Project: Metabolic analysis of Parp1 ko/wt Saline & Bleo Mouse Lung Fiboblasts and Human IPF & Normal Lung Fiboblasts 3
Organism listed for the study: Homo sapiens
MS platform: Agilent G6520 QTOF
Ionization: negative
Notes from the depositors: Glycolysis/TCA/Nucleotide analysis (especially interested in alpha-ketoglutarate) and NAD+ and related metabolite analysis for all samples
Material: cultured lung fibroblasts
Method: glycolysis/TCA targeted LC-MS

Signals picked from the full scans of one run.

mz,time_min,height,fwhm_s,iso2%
339.031,6.86,6.0e2,5,-
279.230,6.86,5.8e2,15,-
151.051,6.88,8.9e2,32,-
262.062,6.88,7.3e2,13,-
305.248,6.88,5.9e2,13,-
311.171,6.88,5.6e2,5,-
258.919,6.89,1.1e3,18,-
116.072,6.89,5.4e2,12,-
1010.028,6.91,5.3e2,32,-
225.079,6.93,7.5e2,32,-
187.096,6.93,6.2e2,15,-
92.928,6.94,5.9e2,16,-
192.958,6.94,5.5e2,6,-
417.070,6.98,9.2e2,41,-
299.000,6.98,8.6e2,27,-
250.037,6.98,7.7e2,9,-
223.021,6.98,7.4e2,10,-
242.173,6.98,6.6e2,7,-
195.033,6.98,6.4e2,9,-
347.008,6.98,6.4e2,9,-
340.995,6.98,6.2e2,19,-
250.040,6.99,8.4e2,50,-
277.046,6.99,5.5e2,13,-
325.058,6.99,5.1e2,11,-
211.065,7.01,7.6e2,40,-
322.965,7.01,6.5e2,7,-
138.018,7.01,6.1e2,9,-
258.920,7.03,7.0e2,14,-
388.131,7.03,6.7e2,26,-
437.107,7.03,5.1e2,8,-
1036.069,7.04,7.3e2,13,-
469.943,7.04,5.8e2,71,-
316.061,7.06,8.5e2,45,-
209.067,7.06,7.8e2,7,-
311.170,7.06,5.4e2,9,-
116.072,7.06,4.9e2,15,-
228.204,7.07,5.1e2,50,-
593.975,7.09,8.3e2,56,-
481.963,7.09,8.1e2,67,-
265.147,7.09,7.2e2,14,-
